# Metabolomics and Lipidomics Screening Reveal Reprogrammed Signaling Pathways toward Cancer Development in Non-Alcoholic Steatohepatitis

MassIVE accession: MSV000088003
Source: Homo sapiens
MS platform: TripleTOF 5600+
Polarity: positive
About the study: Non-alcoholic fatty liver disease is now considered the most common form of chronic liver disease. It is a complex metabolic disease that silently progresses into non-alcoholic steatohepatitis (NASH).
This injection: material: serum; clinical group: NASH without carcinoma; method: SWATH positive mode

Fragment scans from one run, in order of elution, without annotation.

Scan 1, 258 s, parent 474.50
  147.0660 / 30
  207.0340 / 33
  221.0858 / 44
  281.0551 / 35
  341.0208 / 98
  342.0192 / 44
  343.0173 / 26
  369.1273 / 42
  429.0936 / 60
  430.0937 / 28
  445.1251 / 100
  446.1212 / 44
  447.1221 / 37
  462.1466 / 29

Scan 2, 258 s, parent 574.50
  112.8998 / 60
  221.0830 / 60
  254.8204 / 45
  256.8169 / 45
  291.0295 / 51
  333.9626 / 70
  338.7992 / 100
  355.0730 / 65
  370.1219 / 54
  464.7648 / 69
  480.7396 / 48
  552.2214 / 76
  565.0675 / 43
  569.8084 / 48

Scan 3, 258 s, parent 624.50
  208.0167 / 10
  219.0281 / 8
  221.0840 / 20
  267.0025 / 13
  281.0552 / 13
  355.0712 / 62
  356.0653 / 15
  357.0732 / 12
  415.0346 / 7
  610.1831 / 100
  611.1842 / 49
  612.1832 / 58
  613.1863 / 13
  614.1813 / 12

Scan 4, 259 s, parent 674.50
  112.8960 / 30
  203.0538 / 25
  219.0272 / 74
  221.0867 / 30
  341.0168 / 57
  342.0278 / 23
  355.0746 / 46
  359.0375 / 25
  417.0538 / 29
  429.0904 / 100
  430.0882 / 62
  431.0866 / 42
  480.7117 / 23
  509.8426 / 31

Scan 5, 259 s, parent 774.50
  208.0175 / 19
  219.0276 / 39
  281.0517 / 38
  356.0743 / 20
  415.0384 / 18
  504.1074 / 18
  634.6541 / 18
  674.5677 / 18
  758.2298 / 41
  759.2212 / 85
  760.2293 / 58
  761.2355 / 100
  762.2267 / 29
  772.8386 / 59

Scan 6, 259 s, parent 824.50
  112.8933 / 38
  114.8926 / 26
  203.0580 / 28
  208.0095 / 46
  219.0271 / 100
  383.1071 / 54
  649.8642 / 31
  738.6689 / 33
  745.9099 / 33
  751.7491 / 25
  787.0087 / 26
  802.2074 / 26
  804.7292 / 26
  807.6162 / 26

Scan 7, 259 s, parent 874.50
  112.8942 / 81
  219.0275 / 100
  221.0324 / 54
  296.0650 / 44
  734.8893 / 39
  741.6656 / 39
  751.9621 / 40
  754.4736 / 40
  755.6533 / 40
  838.4174 / 42
  851.8008 / 95
  855.8944 / 42
  856.3655 / 42
  861.7297 / 53

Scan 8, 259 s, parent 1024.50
  112.8932 / 43
  114.8917 / 26
  208.0113 / 25
  219.0279 / 49
  296.0579 / 20
  762.7390 / 24
  859.6044 / 25
  871.7244 / 34
  891.5494 / 34
  989.7260 / 27
  1001.9589 / 100
  1007.7542 / 36
  1018.4676 / 82
  1020.4786 / 18

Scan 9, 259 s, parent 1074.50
  112.8971 / 53
  219.0276 / 46
  296.0676 / 39
  801.6275 / 43
  971.4667 / 48
  1007.6262 / 85
  1050.7174 / 49
  1053.5299 / 50
  1053.7295 / 62
  1055.2974 / 50
  1056.5941 / 50
  1057.3287 / 50
  1062.4320 / 50
  1072.6060 / 100

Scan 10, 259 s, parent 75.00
  51.0207 / 4
  52.0286 / 3
  53.0017 / 17
  55.0547 / 8
  56.0481 / 8
  58.9906 / 3
  59.0496 / 100
  60.0449 / 26
  61.0336 / 35
  65.0383 / 7
  68.0469 / 4
  69.0453 / 9
  70.0618 / 4
  73.0640 / 5

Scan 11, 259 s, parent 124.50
  58.0658 / 24
  59.0492 / 10
  59.0711 / 8
  69.0696 / 10
  70.0650 / 9
  78.0349 / 5
  80.0496 / 11
  84.0451 / 5
  86.0957 / 100
  87.0439 / 5
  87.0995 / 12
  90.0533 / 5
  91.0539 / 7
  118.0867 / 31

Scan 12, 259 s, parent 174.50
  70.0651 / 37
  84.0814 / 54
  86.0975 / 22
  91.0555 / 36
  118.0873 / 47
  119.0506 / 24
  123.0459 / 28
  130.0885 / 21
  132.1025 / 27
  136.0759 / 47
  145.0507 / 23
  149.0242 / 38
  162.1146 / 23
  171.1151 / 100

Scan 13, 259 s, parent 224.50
  112.0522 / 25
  129.0694 / 18
  145.1023 / 13
  149.0242 / 60
  159.0679 / 20
  171.1142 / 14
  177.1307 / 14
  203.0550 / 100
  203.1474 / 15
  205.1597 / 72
  207.0289 / 14
  219.0289 / 13
  219.1749 / 26
  220.1834 / 22

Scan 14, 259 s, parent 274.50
  86.0952 / 5
  104.1065 / 10
  121.0277 / 4
  124.9968 / 6
  126.0637 / 5
  132.1018 / 11
  149.0221 / 100
  150.0260 / 11
  154.0833 / 8
  164.9931 / 8
  205.0834 / 11
  221.0154 / 4
  230.1358 / 4
  258.1123 / 23

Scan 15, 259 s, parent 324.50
  86.0955 / 11
  132.1012 / 49
  142.9361 / 10
  149.0173 / 48
  164.9194 / 12
  164.9910 / 30
  176.0647 / 48
  180.8916 / 20
  192.0396 / 28
  196.8699 / 10
  197.9269 / 15
  203.0510 / 100
  204.0551 / 13
  316.1331 / 18

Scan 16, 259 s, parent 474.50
  147.0642 / 24
  180.8969 / 14
  207.0304 / 17
  221.0822 / 30
  295.0998 / 17
  341.0165 / 100
  342.0185 / 33
  343.0139 / 22
  369.1219 / 38
  429.0857 / 54
  431.0832 / 17
  445.1205 / 63
  446.1185 / 28
  447.1154 / 16

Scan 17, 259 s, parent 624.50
  221.0845 / 21
  267.0027 / 15
  281.0476 / 11
  355.0714 / 74
  356.0695 / 17
  357.0706 / 17
  400.9827 / 10
  610.1816 / 100
  611.1826 / 58
  612.1760 / 41
  612.9312 / 10
  613.1795 / 16
  614.1908 / 11
  617.8627 / 13

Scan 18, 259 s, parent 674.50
  112.8959 / 20
  192.0384 / 18
  203.0560 / 21
  210.0157 / 13
  219.0278 / 46
  221.0832 / 26
  280.0978 / 19
  341.0230 / 40
  357.0670 / 17
  359.0268 / 13
  376.0387 / 13
  429.0890 / 100
  430.0934 / 18
  431.0780 / 20

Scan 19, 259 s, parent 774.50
  112.8947 / 21
  170.0503 / 20
  219.0264 / 69
  281.0523 / 35
  429.0923 / 18
  657.7143 / 35
  754.9684 / 29
  756.0682 / 25
  758.2248 / 100
  759.2352 / 91
  760.2399 / 98
  761.2216 / 28
  762.6025 / 17
  765.2020 / 17

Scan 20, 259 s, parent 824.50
  112.8960 / 39
  192.0397 / 48
  219.0317 / 63
  220.0488 / 36
  296.0676 / 60
  355.0722 / 100
  503.1103 / 41
  628.8588 / 46
  638.8448 / 41
  659.9036 / 42
  689.7490 / 43
  745.7943 / 44
  787.6071 / 46
  807.8290 / 46

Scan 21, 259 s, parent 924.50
  112.8948 / 44
  114.8946 / 34
  219.0277 / 43
  808.5115 / 28
  833.6645 / 28
  906.2546 / 33
  907.2410 / 77
  908.2405 / 29
  909.2598 / 81
  912.8769 / 37
  916.8622 / 44
  920.5648 / 66
  921.9899 / 100
  922.0479 / 37

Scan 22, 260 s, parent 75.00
  53.0027 / 12
  55.0543 / 9
  56.0490 / 6
  57.0313 / 2
  57.0612 / 4
  58.8701 / 3
  59.0500 / 100
  59.8625 / 3
  60.0441 / 25
  61.0313 / 18
  65.0392 / 5
  69.0454 / 4
  70.0655 / 5
  72.0818 / 2

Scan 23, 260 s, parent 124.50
  55.0546 / 7
  58.0653 / 23
  59.0489 / 16
  59.0721 / 9
  65.0398 / 6
  69.0687 / 11
  70.0651 / 6
  77.0392 / 8
  80.0493 / 14
  86.0956 / 100
  87.0993 / 10
  91.0545 / 6
  118.0855 / 34
  121.0297 / 6

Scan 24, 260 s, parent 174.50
  70.0660 / 34
  84.0822 / 43
  91.0558 / 37
  115.0551 / 21
  118.0886 / 30
  127.0389 / 26
  132.1029 / 27
  136.0762 / 46
  145.0503 / 28
  149.0236 / 50
  156.0849 / 20
  162.1145 / 21
  165.0598 / 30
  171.1127 / 100

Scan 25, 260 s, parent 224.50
  112.0487 / 31
  127.0360 / 17
  129.0700 / 22
  133.0976 / 15
  145.1010 / 17
  149.0215 / 77
  159.0633 / 25
  171.1126 / 22
  177.1270 / 18
  203.0518 / 91
  205.1576 / 100
  206.1599 / 17
  219.1741 / 45
  220.1777 / 47

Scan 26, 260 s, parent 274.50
  86.0950 / 5
  104.1059 / 7
  121.0280 / 4
  124.9978 / 6
  126.0641 / 6
  132.1002 / 5
  149.0230 / 100
  150.0247 / 12
  154.0832 / 5
  161.0940 / 3
  164.9918 / 6
  205.0871 / 5
  221.0172 / 3
  258.1092 / 16

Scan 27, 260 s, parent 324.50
  111.1191 / 14
  132.1020 / 47
  149.0181 / 59
  164.9927 / 18
  175.1311 / 17
  176.0635 / 83
  180.8943 / 18
  180.9697 / 13
  192.0390 / 35
  197.9276 / 23
  203.0515 / 100
  208.0145 / 18
  291.0178 / 15
  316.1367 / 26

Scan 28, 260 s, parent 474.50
  147.0650 / 34
  207.0326 / 34
  221.0826 / 34
  295.0979 / 23
  341.0133 / 100
  342.0153 / 34
  343.0155 / 28
  369.1176 / 55
  429.0851 / 54
  430.0914 / 30
  431.0850 / 23
  445.1141 / 96
  446.1214 / 29
  447.1141 / 25

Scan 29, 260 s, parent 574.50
  112.8949 / 54
  176.0652 / 75
  192.0412 / 64
  208.0165 / 64
  221.0798 / 76
  322.8260 / 83
  333.9691 / 62
  340.8061 / 50
  355.0646 / 55
  372.7441 / 59
  412.7257 / 55
  428.1170 / 74
  454.7867 / 51
  551.2179 / 100

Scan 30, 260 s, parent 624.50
  192.0368 / 7
  221.0851 / 19
  267.0015 / 7
  281.0530 / 11
  355.0741 / 50
  356.0769 / 19
  357.0705 / 15
  371.1173 / 5
  471.0662 / 5
  610.1882 / 100
  611.1903 / 68
  612.1818 / 37
  613.1909 / 18
  614.1748 / 10

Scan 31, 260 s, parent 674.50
  112.8939 / 16
  208.0118 / 15
  219.0284 / 47
  322.8972 / 17
  341.0169 / 40
  342.0107 / 27
  342.9988 / 21
  355.0779 / 35
  356.0644 / 30
  400.9678 / 16
  429.0885 / 100
  430.0880 / 45
  565.8947 / 25
  669.7715 / 17

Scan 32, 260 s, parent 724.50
  112.8945 / 25
  192.0374 / 15
  203.0464 / 16
  208.0118 / 18
  219.0236 / 100
  364.9432 / 15
  543.7915 / 14
  598.0347 / 15
  599.8043 / 15
  601.7357 / 15
  602.6714 / 15
  703.2256 / 20
  707.2140 / 49
  715.6857 / 16

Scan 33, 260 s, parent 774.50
  112.8944 / 33
  114.8924 / 27
  147.0664 / 20
  219.0251 / 20
  281.0446 / 17
  282.0508 / 21
  503.0914 / 26
  522.6008 / 21
  551.8565 / 19
  758.2104 / 100
  758.2594 / 26
  759.2158 / 37
  760.2120 / 43
  761.2314 / 31

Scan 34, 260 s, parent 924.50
  112.8915 / 15
  114.8959 / 25
  208.0063 / 12
  219.0279 / 25
  356.0574 / 21
  590.5984 / 13
  665.7938 / 28
  728.6511 / 22
  803.8443 / 31
  906.2730 / 21
  907.2706 / 17
  910.3486 / 25
  919.4084 / 17
  921.9943 / 100

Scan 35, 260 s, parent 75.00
  51.0243 / 5
  53.0023 / 16
  54.0007 / 3
  55.0554 / 8
  57.0359 / 4
  58.8983 / 4
  59.0500 / 100
  60.0447 / 36
  61.0389 / 15
  65.0407 / 6
  68.0487 / 4
  69.0437 / 7
  70.0705 / 4
  72.0811 / 3

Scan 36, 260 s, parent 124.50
  55.0547 / 7
  58.0651 / 32
  59.0497 / 18
  59.0715 / 6
  65.0395 / 9
  69.0697 / 10
  70.0651 / 10
  72.0807 / 7
  77.0389 / 8
  80.0497 / 14
  86.0962 / 100
  87.0999 / 9
  109.0109 / 9
  118.0870 / 29

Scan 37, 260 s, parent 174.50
  70.0646 / 27
  84.0808 / 60
  91.0532 / 25
  118.0849 / 25
  119.0482 / 22
  123.0446 / 23
  127.0374 / 21
  130.0856 / 24
  136.0752 / 31
  149.0213 / 33
  157.0934 / 18
  162.1121 / 23
  163.0430 / 21
  171.1126 / 100

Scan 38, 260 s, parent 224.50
  112.0493 / 24
  127.0359 / 16
  129.0690 / 26
  149.0215 / 71
  159.0672 / 19
  171.1116 / 23
  177.1266 / 18
  203.0544 / 81
  203.1410 / 17
  205.1581 / 100
  206.1608 / 14
  207.0328 / 14
  219.1744 / 41
  220.1803 / 32

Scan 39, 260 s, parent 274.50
  86.0947 / 6
  104.1054 / 12
  124.9979 / 8
  126.0656 / 6
  132.1010 / 8
  149.0222 / 100
  150.0260 / 12
  154.0841 / 5
  164.9925 / 8
  205.0825 / 5
  221.0199 / 4
  230.1375 / 6
  255.1313 / 5
  258.1104 / 21

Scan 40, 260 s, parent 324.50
  132.1031 / 47
  142.9366 / 14
  149.0195 / 42
  164.9933 / 29
  176.0664 / 45
  180.8977 / 14
  192.0388 / 37
  196.8671 / 11
  197.9268 / 22
  203.0546 / 100
  204.0550 / 12
  273.1653 / 11
  307.2426 / 11
  316.1377 / 25

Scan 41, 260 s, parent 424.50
  147.0649 / 36
  149.0195 / 81
  164.9211 / 42
  164.9938 / 41
  176.0665 / 64
  180.8915 / 52
  196.8717 / 35
  207.0320 / 79
  221.0831 / 100
  223.0770 / 51
  295.1035 / 67
  296.1013 / 48
  341.0133 / 40
  369.1264 / 35

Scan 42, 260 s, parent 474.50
  147.0648 / 40
  207.0306 / 34
  221.0834 / 46
  295.1029 / 30
  341.0177 / 100
  342.0177 / 32
  343.0121 / 34
  369.1192 / 34
  429.0883 / 71
  430.0885 / 35
  431.0839 / 31
  445.1228 / 98
  446.1159 / 64
  462.1472 / 30

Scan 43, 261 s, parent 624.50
  221.0850 / 17
  266.9971 / 11
  281.0513 / 10
  296.0977 / 10
  355.0721 / 53
  356.0769 / 24
  357.0695 / 17
  417.0597 / 7
  489.0692 / 9
  610.1884 / 100
  611.1940 / 48
  612.1807 / 39
  613.1816 / 22
  614.1844 / 16

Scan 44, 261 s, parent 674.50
  192.0379 / 34
  203.0543 / 40
  219.0237 / 63
  221.0834 / 44
  341.0201 / 47
  391.9695 / 30
  429.0848 / 100
  430.0879 / 49
  431.0818 / 71
  519.8525 / 26
  557.7474 / 27
  655.1238 / 24
  667.8432 / 24
  671.2050 / 44

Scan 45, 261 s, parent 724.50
  112.8945 / 50
  176.0658 / 38
  192.0390 / 41
  196.8710 / 33
  203.0534 / 58
  208.0157 / 41
  219.0257 / 100
  338.7973 / 34
  388.7345 / 49
  396.7567 / 47
  567.7944 / 30
  593.9528 / 30
  621.7280 / 31
  656.5921 / 32

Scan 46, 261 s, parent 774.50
  219.0244 / 55
  281.0527 / 42
  322.8137 / 24
  355.0509 / 16
  499.7877 / 19
  503.1017 / 47
  612.7568 / 16
  677.6965 / 23
  758.2241 / 82
  759.2100 / 27
  760.2153 / 100
  761.2093 / 36
  762.2087 / 18
  769.7952 / 24

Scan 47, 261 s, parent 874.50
  112.8969 / 100
  203.0411 / 13
  207.0429 / 26
  219.0335 / 73
  296.0603 / 15
  591.8071 / 86
  686.1710 / 46
  768.8472 / 98
  844.5953 / 52
  856.3945 / 26
  860.8181 / 52
  862.5674 / 52
  864.3020 / 52
  867.7888 / 78

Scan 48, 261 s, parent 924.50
  112.8964 / 27
  219.0284 / 41
  711.5963 / 22
  756.0649 / 22
  782.7360 / 17
  814.3687 / 23
  881.5421 / 24
  906.2670 / 31
  907.2308 / 75
  908.1981 / 25
  908.2662 / 25
  908.8579 / 37
  913.9612 / 43
  921.9880 / 100

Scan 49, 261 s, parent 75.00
  53.0038 / 16
  53.0404 / 7
  55.0547 / 7
  56.0491 / 6
  57.0581 / 7
  58.0659 / 3
  59.0493 / 100
  60.0447 / 41
  61.0398 / 21
  65.0386 / 8
  67.0534 / 3
  69.0431 / 11
  70.0675 / 4
  73.0607 / 6

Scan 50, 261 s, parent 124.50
  58.0647 / 22
  59.0483 / 22
  59.0711 / 9
  65.0375 / 10
  69.0685 / 9
  70.0637 / 11
  77.0371 / 8
  79.0510 / 6
  80.0487 / 13
  86.0954 / 100
  87.0980 / 8
  91.0525 / 7
  118.0850 / 37
  121.0276 / 6

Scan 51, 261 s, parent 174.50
  70.0639 / 22
  84.0792 / 50
  91.0524 / 18
  118.0848 / 25
  123.0430 / 17
  127.0365 / 20
  130.0845 / 23
  136.0739 / 27
  145.0469 / 17
  149.0216 / 30
  162.1102 / 29
  163.0444 / 18
  165.0573 / 18
  171.1123 / 100

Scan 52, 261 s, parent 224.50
  69.0712 / 17
  112.0520 / 22
  127.0367 / 20
  128.0633 / 19
  129.0703 / 26
  145.1024 / 19
  149.0209 / 64
  159.0614 / 17
  203.0537 / 100
  205.1590 / 87
  206.1629 / 20
  214.0907 / 28
  219.1746 / 30
  220.1797 / 31

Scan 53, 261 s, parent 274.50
  86.0975 / 5
  104.1079 / 9
  121.0302 / 4
  125.0003 / 6
  126.0676 / 4
  132.1040 / 5
  149.0238 / 100
  150.0280 / 14
  154.0832 / 5
  164.9938 / 6
  205.0868 / 7
  230.1415 / 5
  258.1125 / 20
  259.1206 / 4

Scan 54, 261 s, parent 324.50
  86.0975 / 15
  132.1026 / 53
  142.9402 / 14
  149.0190 / 75
  164.9201 / 14
  164.9926 / 21
  176.0661 / 88
  180.8943 / 17
  192.0421 / 20
  196.8713 / 15
  197.9300 / 22
  203.0533 / 100
  204.0527 / 14
  316.1401 / 14

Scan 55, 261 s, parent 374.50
  73.0465 / 15
  149.0215 / 43
  176.0645 / 19
  180.8946 / 15
  192.0380 / 13
  203.0516 / 92
  266.9964 / 65
  267.9984 / 22
  268.9918 / 19
  355.0681 / 100
  356.0728 / 35
  357.0692 / 28
  371.0989 / 52
  372.1069 / 23

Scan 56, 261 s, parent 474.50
  147.0663 / 26
  207.0335 / 23
  221.0848 / 31
  281.0523 / 25
  295.1013 / 21
  341.0186 / 81
  342.0217 / 26
  369.1260 / 28
  429.0937 / 48
  430.0946 / 24
  431.0925 / 25
  445.1200 / 100
  446.1216 / 29
  447.1251 / 26

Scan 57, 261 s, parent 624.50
  176.0664 / 15
  221.0795 / 26
  267.0008 / 24
  267.9968 / 14
  281.0515 / 37
  282.0450 / 26
  355.0682 / 83
  356.0722 / 31
  357.0668 / 18
  400.9874 / 17
  610.1840 / 100
  611.1857 / 34
  612.1824 / 62
  613.1854 / 16

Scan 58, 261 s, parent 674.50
  112.8947 / 30
  176.0620 / 33
  219.0233 / 51
  221.0805 / 45
  317.9963 / 27
  341.0200 / 59
  343.0253 / 35
  355.0701 / 55
  429.0860 / 100
  430.0915 / 76
  448.7809 / 43
  662.9187 / 26
  667.7562 / 45
  672.5526 / 26

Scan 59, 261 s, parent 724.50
  112.8938 / 20
  203.0521 / 20
  208.0148 / 22
  219.0246 / 100
  220.0283 / 19
  383.1139 / 18
  598.7814 / 23
  650.8011 / 24
  656.5963 / 18
  702.8368 / 25
  702.9304 / 19
  716.9011 / 25
  717.7673 / 19
  722.7284 / 25

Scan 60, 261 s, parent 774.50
  112.8960 / 17
  219.0298 / 42
  281.0560 / 24
  423.8892 / 12
  429.0979 / 19
  504.1133 / 22
  654.7195 / 12
  732.6942 / 13
  753.7375 / 13
  758.2285 / 100
  759.2280 / 63
  760.2287 / 57
  760.9077 / 26
  761.2194 / 17

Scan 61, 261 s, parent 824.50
  112.8966 / 100
  114.8944 / 54
  180.9679 / 25
  208.0181 / 18
  219.0321 / 61
  281.0591 / 32
  355.0768 / 30
  630.6054 / 24
  670.6788 / 25
  695.9164 / 19
  743.9757 / 26
  786.7322 / 20
  801.6362 / 27
  811.7278 / 28

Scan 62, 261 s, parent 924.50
  112.8926 / 75
  114.8921 / 52
  219.0267 / 38
  660.9059 / 31
  902.9462 / 36
  906.2590 / 68
  907.3095 / 54
  908.2569 / 50
  909.2545 / 36
  912.5151 / 27
  918.6345 / 27
  920.7027 / 36
  921.9860 / 100
  922.0402 / 41

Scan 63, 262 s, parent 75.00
  51.0224 / 5
  53.0017 / 17
  53.0382 / 4
  53.9977 / 3
  55.0547 / 5
  56.0488 / 5
  57.0378 / 3
  57.0533 / 3
  59.0496 / 100
  60.0441 / 30
  61.0341 / 17
  65.0377 / 9
  69.0446 / 10
  70.0694 / 4

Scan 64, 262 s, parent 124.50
  55.0529 / 7
  58.0650 / 20
  59.0483 / 22
  59.0708 / 7
  69.0688 / 13
  70.0637 / 10
  73.0641 / 6
  80.0496 / 8
  86.0952 / 100
  87.0443 / 6
  87.0984 / 10
  91.0543 / 7
  118.0850 / 42
  121.0259 / 9

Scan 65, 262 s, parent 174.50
  70.0660 / 30
  84.0813 / 48
  85.0286 / 19
  91.0553 / 36
  127.0397 / 25
  130.0884 / 19
  132.1025 / 25
  135.1104 / 19
  136.0780 / 39
  145.0535 / 20
  149.0251 / 30
  162.1138 / 26
  165.0573 / 25
  171.1152 / 100

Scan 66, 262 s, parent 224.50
  112.0509 / 36
  127.0386 / 29
  129.0717 / 18
  141.0011 / 17
  149.0236 / 77
  171.1127 / 24
  177.0568 / 19
  203.0538 / 100
  203.1479 / 16
  204.0587 / 20
  205.1597 / 86
  217.1950 / 18
  219.1750 / 24
  220.1836 / 26

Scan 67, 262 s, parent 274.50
  86.0980 / 4
  104.1083 / 10
  121.0290 / 4
  125.0011 / 7
  126.0657 / 5
  132.1029 / 6
  149.0240 / 100
  150.0275 / 13
  154.0867 / 4
  164.9938 / 5
  205.0876 / 7
  230.1401 / 6
  255.1346 / 4
  258.1139 / 13

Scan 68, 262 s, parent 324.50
  111.1158 / 13
  132.1011 / 41
  149.0169 / 47
  176.0641 / 60
  180.8950 / 20
  180.9658 / 16
  192.0374 / 23
  197.9259 / 19
  203.0516 / 100
  219.0259 / 16
  301.1394 / 13
  316.1370 / 22
  317.1435 / 17
  318.0607 / 13

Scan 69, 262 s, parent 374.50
  73.0466 / 20
  149.0211 / 60
  176.0649 / 24
  192.0386 / 17
  203.0516 / 82
  266.9977 / 81
  268.9932 / 23
  281.0518 / 19
  355.0684 / 100
  356.0701 / 45
  357.0688 / 22
  358.0679 / 17
  371.1017 / 63
  372.1013 / 20

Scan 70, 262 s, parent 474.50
  147.0666 / 30
  207.0339 / 27
  221.0859 / 42
  281.0551 / 26
  295.1053 / 23
  341.0213 / 100
  342.0234 / 30
  343.0184 / 23
  369.1257 / 39
  429.0879 / 61
  430.0943 / 37
  445.1236 / 85
  446.1220 / 37
  447.1231 / 33

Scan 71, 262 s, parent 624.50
  221.0812 / 33
  266.9980 / 18
  281.0490 / 20
  355.0701 / 84
  356.0784 / 32
  357.0723 / 17
  400.9849 / 19
  579.1204 / 13
  609.2396 / 15
  610.1835 / 100
  611.1805 / 70
  612.1815 / 65
  613.1810 / 14
  614.1809 / 15

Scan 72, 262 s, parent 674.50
  112.8973 / 40
  203.0504 / 40
  219.0241 / 81
  221.0277 / 42
  295.1078 / 35
  341.0142 / 44
  355.0667 / 58
  429.0890 / 100
  430.0902 / 61
  502.6555 / 63
  654.1070 / 48
  660.9042 / 48
  665.0147 / 48
  667.7927 / 48

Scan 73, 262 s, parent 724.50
  112.8956 / 64
  114.8921 / 40
  192.0404 / 32
  203.0514 / 53
  219.0264 / 100
  428.1185 / 22
  477.0007 / 31
  505.9952 / 32
  508.7882 / 32
  512.6627 / 32
  533.8760 / 25
  576.9131 / 51
  591.8179 / 26
  659.9151 / 54

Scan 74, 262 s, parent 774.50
  112.8970 / 57
  114.8924 / 25
  203.0577 / 27
  219.0297 / 52
  223.0697 / 32
  281.0511 / 65
  341.0111 / 26
  429.0716 / 29
  444.1587 / 25
  758.2220 / 100
  758.2960 / 33
  759.2236 / 97
  760.2063 / 78
  761.2233 / 26

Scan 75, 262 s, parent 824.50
  192.0343 / 19
  219.0264 / 100
  355.0707 / 51
  357.0551 / 29
  480.8422 / 15
  522.7165 / 15
  597.7144 / 16
  609.0016 / 17
  639.7344 / 17
  683.6842 / 17
  710.6381 / 24
  741.7587 / 24
  804.8422 / 19
  813.6401 / 19

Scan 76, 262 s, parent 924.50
  219.0280 / 30
  296.0668 / 26
  725.7899 / 20
  771.6541 / 28
  816.2968 / 50
  820.6359 / 29
  845.6674 / 22
  864.7511 / 30
  906.2592 / 30
  907.2670 / 23
  907.9477 / 23
  917.9922 / 23
  922.0373 / 100
  922.4990 / 23

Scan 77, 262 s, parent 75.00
  51.0237 / 3
  53.0013 / 19
  53.0372 / 5
  55.0526 / 11
  56.0496 / 5
  57.0574 / 2
  58.0250 / 3
  59.0486 / 100
  60.0440 / 32
  61.0376 / 18
  65.0385 / 11
  69.0432 / 11
  70.0619 / 6
  73.0631 / 2

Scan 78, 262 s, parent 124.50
  55.0533 / 8
  58.0646 / 23
  59.0482 / 17
  59.0717 / 8
  65.0378 / 10
  69.0679 / 7
  70.0639 / 7
  77.0369 / 8
  80.0498 / 9
  86.0957 / 100
  87.0992 / 6
  91.0530 / 7
  104.1069 / 8
  118.0853 / 29

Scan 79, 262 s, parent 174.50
  70.0666 / 31
  84.0817 / 55
  85.0292 / 20
  91.0548 / 29
  118.0869 / 31
  119.0512 / 23
  130.0903 / 20
  136.0785 / 33
  143.1186 / 17
  149.0243 / 31
  157.1003 / 23
  162.1137 / 22
  165.0558 / 21
  171.1163 / 100

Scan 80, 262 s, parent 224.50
  69.0685 / 24
  111.1160 / 23
  112.0495 / 20
  129.0670 / 22
  132.1002 / 21
  145.1013 / 21
  149.0213 / 94
  165.0541 / 19
  171.1103 / 23
  177.0560 / 24
  203.0527 / 98
  205.1579 / 100
  219.1761 / 42
  220.1806 / 29

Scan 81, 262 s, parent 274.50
  86.0965 / 6
  104.1079 / 7
  121.0287 / 5
  125.0002 / 5
  126.0646 / 5
  132.0999 / 5
  149.0236 / 100
  150.0271 / 10
  154.0845 / 4
  164.9180 / 4
  164.9920 / 5
  230.1396 / 6
  258.1126 / 21
  267.1429 / 4

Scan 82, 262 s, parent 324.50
  86.0943 / 14
  132.1012 / 37
  142.9374 / 18
  149.0179 / 46
  164.9174 / 11
  164.9925 / 19
  176.0645 / 55
  180.8943 / 12
  192.0403 / 20
  196.8711 / 11
  197.9282 / 19
  203.0522 / 100
  204.0595 / 14
  316.1342 / 19

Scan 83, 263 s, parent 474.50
  147.0666 / 30
  207.0334 / 31
  221.0832 / 28
  281.0512 / 32
  295.1074 / 19
  324.9847 / 25
  341.0201 / 87
  342.0226 / 34
  369.1201 / 38
  370.1256 / 18
  429.0905 / 60
  445.1248 / 100
  446.1218 / 46
  447.1229 / 38

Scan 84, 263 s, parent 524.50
  147.0647 / 16
  221.0840 / 21
  281.0506 / 100
  282.0525 / 43
  283.0448 / 25
  341.0202 / 20
  369.1170 / 14
  415.0327 / 30
  416.0370 / 17
  503.1107 / 41
  504.1127 / 24
  505.1153 / 18
  519.1374 / 67
  520.1364 / 20

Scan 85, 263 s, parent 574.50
  164.9892 / 45
  176.0649 / 69
  180.9620 / 47
  196.8677 / 70
  203.0519 / 40
  221.0862 / 39
  275.0474 / 43
  322.8287 / 47
  338.7998 / 100
  354.7780 / 45
  399.0446 / 43
  428.1193 / 81
  480.7258 / 43
  551.2127 / 41

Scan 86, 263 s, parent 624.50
  219.0256 / 8
  221.0839 / 26
  296.0676 / 10
  355.0697 / 67
  356.0716 / 26
  357.0685 / 29
  396.8248 / 13
  415.0481 / 8
  428.1041 / 8
  610.1874 / 100
  611.1793 / 70
  612.1870 / 30
  613.1826 / 20
  614.1827 / 17

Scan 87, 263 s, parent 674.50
  192.0438 / 21
  221.0925 / 24
  291.0209 / 21
  341.0204 / 40
  342.0038 / 28
  355.0727 / 45
  356.0678 / 60
  429.0927 / 100
  430.0941 / 26
  431.0944 / 37
  475.8482 / 22
  512.7717 / 43
  525.8954 / 23
  551.8972 / 24

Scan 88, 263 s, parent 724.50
  112.8970 / 57
  180.9673 / 41
  203.0508 / 70
  219.0271 / 100
  349.9449 / 40
  396.7769 / 34
  552.8729 / 33
  605.0807 / 63
  662.5338 / 29
  672.8461 / 30
  702.9079 / 46
  705.1783 / 60
  705.7868 / 46
  718.8313 / 31

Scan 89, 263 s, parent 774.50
  112.8949 / 42
  149.0350 / 26
  219.0288 / 73
  281.0516 / 24
  429.0910 / 24
  564.6029 / 22
  576.6934 / 22
  677.3152 / 24
  758.2242 / 65
  758.2677 / 36
  759.2375 / 90
  760.2277 / 100
  761.2086 / 58
  764.2113 / 26

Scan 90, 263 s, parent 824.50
  112.8958 / 64
  219.0286 / 79
  257.9881 / 46
  399.0898 / 35
  710.7515 / 47
  733.5665 / 48
  786.6139 / 37
  802.6447 / 50
  804.6384 / 62
  806.7750 / 37
  808.4846 / 38
  808.6694 / 100
  814.4102 / 50
  817.6738 / 38

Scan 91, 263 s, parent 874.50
  112.8924 / 100
  114.8928 / 28
  203.0515 / 23
  210.0145 / 17
  219.0268 / 78
  585.8727 / 39
  713.2046 / 32
  846.1814 / 23
  853.7322 / 47
  856.4660 / 23
  856.6934 / 35
  860.3885 / 82
  862.7512 / 24
  865.8484 / 59
